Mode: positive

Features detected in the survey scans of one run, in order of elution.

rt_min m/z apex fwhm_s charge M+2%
8.14 796.520 8.4e3 32 - -
8.14 854.566 7.2e3 8 1 37
8.14 824.540 5.3e3 14 - -
8.14 741.534 5.2e3 27 - -
8.14 830.563 2.8e4 20 1 -
8.14 265.253 1.9e4 3 - -
8.14 413.266 1.8e4 20 1 -
8.14 301.074 9.2e3 47 - -
8.14 767.554 6.3e3 8 - -
8.14 218.151 5.4e3 4 - -
8.14 702.553 5.2e3 16 - -
8.15 236.070 7.8e3 9 - -
8.15 651.563 8.1e3 4 1 -
8.15 185.114 8.0e3 157 - -
8.17 512.506 1.3e4 3 1 -
8.18 512.501 1.4e4 4 1 -
8.18 354.284 9.0e3 69 - -
8.18 719.626 5.5e3 3 1 18
8.18 701.558 8.8e3 18 - -
8.19 705.586 9.0e3 13 - -
8.20 752.525 8.5e3 7 - -
8.20 471.360 5.9e3 2 - -
8.21 194.154 2.0e4 125 - -
8.21 494.563 1.0e4 4 1 -
8.21 310.309 3.4e4 4 1 -
8.21 516.387 6.3e3 25 - -
8.21 280.098 5.6e3 7 - -
8.22 473.300 4.5e4 3 1 4
8.22 284.295 3.6e4 4 1 -
8.22 451.318 2.1e4 3 1 -
8.22 229.142 9.9e3 2 - -
8.23 383.202 1.2e4 28 - -
8.23 359.240 9.2e3 73 - -
8.23 247.167 6.2e3 7 - -
8.23 220.023 5.4e3 13 - -
8.24 428.335 9.9e3 24 - -
8.24 166.104 8.3e3 14 - -
8.24 357.137 8.7e3 71 - -
8.25 665.463 7.9e3 19 - -
8.25 136.021 7.1e3 170 - -
8.27 610.574 5.6e3 4 - -
8.28 229.142 1.0e4 2 - -
8.29 336.324 2.4e4 3 1 -
8.30 568.428 1.9e4 3 1 -
8.31 229.139 1.1e4 9 - -
8.31 236.070 7.3e3 3 - -
8.31 752.533 5.7e3 4 - -
8.32 472.361 7.9e3 14 - -
8.36 665.462 7.6e3 8 - -
8.36 247.163 6.0e3 4 - -
8.37 425.213 1.1e4 68 - -
8.37 312.091 7.2e3 4 - -
8.37 247.167 6.2e3 8 - -
8.37 405.260 3.0e4 20 - -
8.37 686.438 6.5e3 15 - -
8.38 371.104 5.3e3 2 - -
8.39 633.148 1.1e4 2 - -
8.39 685.434 1.5e4 14 - -
8.39 149.081 6.7e3 64 - -
8.40 166.107 9.1e3 3 - -
8.41 708.504 2.7e4 16 1 -
8.41 522.596 1.4e4 4 1 8
8.41 236.070 7.2e3 35 - -
8.41 165.112 5.3e3 44 - -
8.42 663.453 2.6e4 14 - -
8.42 299.139 5.9e3 3 - -
8.43 229.142 1.1e4 7 - -
8.44 776.583 6.1e3 3 1 -
8.46 428.330 6.3e3 3 - -
8.46 737.515 6.2e3 3 1 -
8.47 732.559 1.5e4 4 1 21
8.47 733.556 5.8e3 3 1 -
8.48 688.533 2.1e4 4 1 8
8.48 693.492 1.1e4 3 1 -
8.50 644.508 2.3e4 4 1 -
8.50 649.463 2.0e4 4 1 8
8.51 284.292 1.8e4 2 - -
8.51 332.328 1.7e4 2 - -
8.51 280.095 1.1e4 1 - -
8.51 241.880 9.0e3 2 - -
8.51 167.992 6.6e3 4 - -
8.51 212.072 5.7e3 3 - -
8.51 605.439 3.3e4 4 1 -
8.51 621.432 5.5e3 3 - -
8.52 517.387 3.3e4 4 1 5
8.52 600.483 2.5e4 4 1 -
8.52 556.457 2.1e4 4 1 7
8.52 584.486 8.5e3 3 1 -
8.52 540.459 8.5e3 4 1 -
8.52 427.304 7.8e3 66 - -
8.52 512.428 7.6e3 4 1 -
8.52 561.411 4.2e4 4 1 5
8.52 473.360 1.3e4 4 1 -
8.52 217.104 1.2e4 54 - -
8.54 166.107 9.4e3 3 - -
8.54 472.359 5.3e3 7 - -
8.56 125.083 2.8e4 46 - -
8.56 229.139 1.1e4 21 - -
8.59 391.283 6.4e4 4 1 8
8.59 413.474 2.9e4 3 1 -
8.59 149.022 1.6e4 4 - -
8.59 261.130 1.2e4 24 - -
8.59 810.593 8.1e3 9 - -
8.59 247.167 6.5e3 13 - -
8.59 429.239 9.1e3 4 1 12
8.61 166.105 9.2e3 40 - -
8.63 550.627 8.2e3 6 1 -
8.64 234.040 2.5e4 135 - -
8.64 229.142 9.8e3 3 - -
8.64 401.339 8.2e3 3 1 -
8.65 305.156 6.1e3 63 - -
8.65 261.130 1.1e4 28 - -
8.66 459.300 9.6e3 3 1 -
8.67 248.055 5.7e3 26 1 -
8.68 220.023 7.5e3 21 - -
8.70 488.357 1.2e4 14 - -
8.74 321.314 1.8e4 3 1 -
8.75 338.673 7.1e3 2 - -
8.77 229.142 9.2e3 8 - -
8.78 166.102 8.2e3 3 - -
8.83 312.325 1.4e4 4 1 -
8.84 229.139 9.1e3 4 - -
8.84 620.434 5.9e3 14 - -
8.85 520.508 1.3e4 8 1 -
8.85 441.295 8.2e3 7 1 -
8.87 560.501 8.0e3 8 1 -
8.87 220.023 6.6e3 20 - -
8.89 166.104 8.3e3 16 - -
9.00 279.093 6.0e4 1 - -
9.00 209.200 2.4e4 1 - -
9.00 332.329 1.8e4 2 - -
9.00 312.325 1.1e4 1 - -
9.00 167.991 8.4e3 1 - -
9.00 310.307 7.5e3 2 - -
9.01 532.384 7.7e3 44 - -
9.03 147.931 2.1e4 75 - -
9.04 149.931 2.1e4 72 - -
9.12 537.337 6.5e3 14 - -
9.18 780.547 9.7e3 43 - -
9.20 261.130 7.6e3 10 - -
9.28 166.106 8.1e3 10 - -
9.35 220.023 5.7e3 14 - -
9.35 102.091 5.8e3 38 - -
9.36 166.107 7.8e3 5 - -
9.37 229.139 7.6e3 21 - -
9.45 185.117 5.2e3 4 - -
9.50 279.092 5.4e4 1 1 -
9.50 209.200 2.4e4 2 - -
9.50 284.294 2.0e4 2 - -
9.50 332.330 1.6e4 2 - -
9.50 338.341 1.1e4 2 1 -
9.50 140.998 9.8e3 2 - -
9.51 137.107 5.2e3 151 - -
9.52 229.139 9.3e3 9 - -
9.52 576.408 6.3e3 16 - -
9.52 581.364 6.1e3 9 1 -
9.55 220.023 5.6e3 9 1 -
9.56 537.338 8.0e3 5 - -
9.57 217.104 1.3e4 9 - -
9.63 220.026 5.6e3 3 - -
9.69 229.139 9.6e3 8 - -
9.74 229.142 8.8e3 2 - -
9.79 217.104 1.4e4 16 - -
9.86 229.139 9.3e3 6 - -
9.89 236.070 5.3e3 8 - -
9.89 229.139 8.7e3 5 - -
9.96 125.085 2.6e4 45 - -
10.00 279.093 5.8e4 1 - -
10.00 402.242 3.1e4 2 - -
10.00 209.200 2.4e4 2 - -
10.00 332.331 2.0e4 2 - -
10.00 338.339 9.9e3 2 - -
10.00 140.998 9.9e3 2 - -
10.00 316.929 9.4e3 2 - -
10.00 310.308 8.4e3 2 - -
10.00 167.990 6.3e3 2 - -
10.01 236.070 6.6e3 7 - -
10.01 166.105 1.1e4 44 - -
10.01 782.563 7.6e3 22 - -
10.01 359.240 6.8e3 12 - -
10.03 220.023 6.3e3 38 - -
10.03 413.266 6.2e3 33 - -
10.10 123.091 1.6e4 164 - -
10.12 558.485 6.0e3 5 1 -
10.16 217.104 1.6e4 31 - -
10.17 125.085 2.8e4 19 - -
10.19 429.373 4.7e4 4 - -
10.19 430.378 2.5e4 6 1 -
10.22 359.240 6.0e3 19 - -
10.25 124.202 7.9e3 75 - -
10.25 226.948 6.1e3 3 - -
10.26 261.130 1.4e4 63 - -
10.26 226.952 5.9e3 4 - -
10.39 125.085 2.6e4 12 - -
10.39 236.070 7.4e3 7 - -
10.40 236.073 7.0e3 5 - -
10.44 226.952 8.0e3 7 - -
10.47 220.023 6.4e3 9 - -
10.50 279.092 4.8e4 1 - -
10.50 369.351 4.6e4 1 1 -
10.50 338.340 1.3e4 2 1 -
10.50 140.998 1.3e4 2 - -
10.50 310.309 1.1e4 2 - -
10.50 316.927 8.7e3 2 - -
10.50 167.991 7.1e3 2 - -
10.51 111.091 1.9e4 4 1 -
10.51 138.101 1.3e4 8 - -
10.51 150.102 9.1e3 7 - -
10.51 781.552 8.1e3 5 - -
10.52 97.075 1.3e4 4 - -
10.52 109.075 7.9e3 171 - -
10.53 125.086 3.5e4 6 - -
10.55 102.126 4.3e4 6 1 -
10.57 236.070 1.9e4 4 - -
10.57 229.139 1.5e4 3 - -
10.57 326.874 8.3e3 3 - -
10.57 437.191 6.8e3 8 - -
10.57 254.138 5.7e3 3 - -
10.58 405.261 6.5e4 3 1 -
10.58 413.266 5.6e4 3 1 -
10.58 147.103 4.2e4 2 - -
10.58 106.057 3.0e4 1 - -
10.58 361.233 2.5e4 3 - -
10.58 359.240 2.2e4 3 1 -
10.58 145.263 1.7e4 1 - -
10.58 121.965 1.5e4 2 - -
10.58 149.929 1.4e4 2 - -
10.58 185.114 1.1e4 5 - -
10.58 301.073 8.7e3 3 1 -
10.58 425.212 6.7e3 3 - -
10.58 441.302 5.7e3 3 - -
10.58 625.392 5.1e4 2 1 -
10.58 165.112 4.3e4 1 - -
10.58 118.121 3.7e4 6 1 -
10.58 158.963 3.5e4 3 - -
10.58 669.417 2.7e4 3 1 -
10.58 166.106 2.2e4 6 - -
10.58 217.104 2.2e4 4 - -
10.58 148.086 1.6e4 3 - -
10.58 713.443 1.2e4 2 - -
10.58 532.384 1.1e4 4 1 -
10.58 189.112 1.1e4 6 - -
10.58 447.903 9.0e3 2 - -
10.58 162.102 7.3e3 7 - -
10.58 191.127 6.3e3 3 - -
10.58 207.123 5.8e3 2 - -
10.58 177.112 5.6e3 7 - -
10.58 100.110 5.4e3 6 - -
10.59 261.130 5.1e4 3 - -
10.59 576.411 1.3e4 3 - -
10.59 110.071 8.6e3 173 - -
10.59 206.139 6.5e3 2 - -
10.59 349.183 7.3e4 2 1 -
10.59 878.582 6.9e4 1 1 10
10.59 230.141 5.9e4 2 - -
10.59 822.533 5.4e4 2 1 94
10.59 305.157 3.8e4 2 - -
10.59 808.871 2.9e4 1 - -
10.59 854.568 2.8e4 2 1 44
10.59 900.569 2.7e4 1 - -
10.59 872.542 2.5e4 2 - -
10.59 896.545 2.2e4 2 1 -
10.59 437.239 1.9e4 2 - -
10.59 231.138 9.3e3 5 - -
10.59 747.492 8.8e3 3 - -
10.60 830.564 6.4e4 2 1 -
10.60 828.544 6.1e4 3 1 -
10.60 780.837 5.4e4 1 - -
10.60 816.582 3.7e4 2 1 -
10.60 802.525 3.0e4 2 1 -
10.60 797.524 2.9e4 2 - -
10.60 723.494 2.6e4 2 - -
10.60 721.475 2.1e4 2 - -
10.60 783.074 1.5e4 1 1 -
10.60 866.517 8.7e3 2 - -
10.60 770.601 7.3e4 2 - -
10.60 239.966 6.4e4 2 - -
10.60 745.599 6.0e4 2 - -
10.60 344.873 6.0e4 1 - -
10.60 844.534 5.4e4 2 - -
10.60 391.776 4.6e4 2 2 -
10.60 232.927 4.5e4 2 - -
10.60 790.565 4.5e4 2 - -
10.60 198.938 4.3e4 2 - -
10.60 786.881 4.3e4 1 - -
10.60 779.050 4.2e4 1 - -
10.60 792.054 4.2e4 1 1 -
10.60 842.525 4.1e4 2 1 -
10.60 474.833 3.9e4 1 - -
10.60 836.614 3.7e4 2 1 29
10.60 392.782 3.5e4 2 - -
10.60 764.553 3.4e4 2 1 -
10.60 362.235 3.3e4 3 1 -
10.60 870.549 3.2e4 1 - -
10.60 793.570 2.9e4 2 - -
10.60 784.869 2.8e4 1 - -
10.60 494.809 2.8e4 1 - -
10.60 818.596 2.5e4 1 - -
10.60 799.524 2.3e4 2 1 -
10.60 390.770 2.3e4 2 2 -
10.60 385.899 2.1e4 2 - -
10.60 465.246 2.1e4 2 2 -
10.60 868.524 2.1e4 2 - -
10.60 806.085 2.0e4 1 - -
10.60 767.555 1.9e4 2 - -
10.60 425.786 1.7e4 1 - -
10.60 328.900 1.6e4 2 - -
10.60 218.911 1.3e4 2 - -
10.60 720.586 1.3e4 2 - -
10.60 234.883 1.3e4 1 - -
10.60 223.987 1.3e4 5 - -
10.60 544.336 1.2e4 2 - -
10.60 750.043 1.1e4 1 - -
10.60 199.948 9.7e3 1 - -
10.60 336.217 9.6e3 2 - -
10.60 740.536 9.2e3 2 - -
10.60 490.812 9.2e3 3 - -
10.60 822.648 8.9e3 2 - -
10.60 417.284 8.5e3 2 - -
10.60 492.348 7.9e3 2 - -
10.60 528.721 7.5e3 2 - -
10.61 506.361 7.1e4 2 1 -
10.61 734.566 6.7e4 1 - -
10.61 184.072 6.2e4 2 - -
10.61 321.210 5.3e4 2 - -
10.61 464.749 5.1e4 2 2 -
10.61 750.541 4.9e4 2 1 107
10.61 426.319 4.8e4 2 2 -
10.61 502.328 4.2e4 2 1 -
10.61 424.776 4.1e4 2 - -
10.61 724.521 3.5e4 2 - -
10.61 742.567 3.5e4 3 - -
10.61 463.747 3.4e4 2 - -
10.61 372.275 3.2e4 1 - -
10.61 404.787 2.9e4 2 - -
10.61 771.619 2.9e4 2 - -
10.61 414.284 2.8e4 2 - -
10.61 405.788 2.7e4 2 2 -
10.61 385.755 2.4e4 2 2 -
10.61 603.535 2.3e4 3 1 -
10.61 343.194 2.3e4 2 - -
10.61 718.580 2.2e4 2 - -
10.61 763.614 2.1e4 2 - -
10.61 464.242 2.1e4 2 - -
10.61 702.541 2.1e4 2 - -
10.61 339.217 1.8e4 2 - -
10.61 331.842 1.7e4 2 - -
10.61 395.759 1.7e4 2 2 -
10.61 735.592 1.6e4 2 - -
10.61 797.631 1.6e4 2 - -
10.61 476.750 1.5e4 2 - -
10.61 385.281 1.4e4 2 - -
10.61 689.560 1.4e4 2 - -
10.61 406.792 1.4e4 2 - -
10.61 473.727 1.4e4 2 - -
10.61 472.726 1.4e4 2 - -
10.61 423.771 1.4e4 2 2 -
10.61 361.271 1.4e4 2 - -
10.61 786.078 1.3e4 1 - -
10.61 360.219 1.2e4 2 - -
10.61 423.262 1.0e4 1 - -
10.61 303.219 1.0e4 2 - -
10.61 380.265 9.8e3 2 - -
10.61 478.762 9.8e3 2 - -
10.61 485.734 8.6e3 2 - -
10.61 398.339 8.6e3 2 - -
10.61 370.745 8.1e3 3 - -
10.61 345.208 8.0e3 2 - -
10.61 717.589 8.0e3 2 - -
10.61 599.500 8.0e3 3 - -
10.61 417.800 7.7e3 2 - -
10.61 487.733 7.6e3 1 - -
10.61 408.773 7.3e3 3 - -
10.61 520.335 7.2e3 2 - -
10.61 294.162 7.0e3 2 - -
10.61 490.361 6.7e3 2 - -
10.61 548.404 5.4e3 2 - -
10.61 98.960 6.9e4 3 - -
10.61 271.913 4.4e4 3 - -
10.61 100.955 2.6e4 3 - -
10.61 577.517 1.9e4 3 1 -
10.61 627.535 1.7e4 3 1 -
10.61 476.310 1.6e4 2 - -
10.61 481.232 1.1e4 3 - -
10.61 743.595 1.0e4 2 - -
10.61 265.903 9.5e3 2 - -
10.61 173.928 8.1e3 10 - -
10.61 327.209 7.9e3 2 - -
10.61 625.519 7.9e3 3 - -
10.61 925.513 7.8e3 2 1 -
10.61 435.766 7.7e3 2 - -
10.61 472.222 5.8e3 2 - -
10.61 738.531 5.8e3 2 - -
10.62 230.886 4.3e4 2 - -
10.62 165.986 4.2e4 3 - -
10.62 247.891 3.3e4 3 - -
10.62 407.757 1.6e4 2 - -
10.62 575.503 1.3e4 3 1 -
10.62 167.983 1.1e4 3 - -
10.62 303.885 1.1e4 2 - -
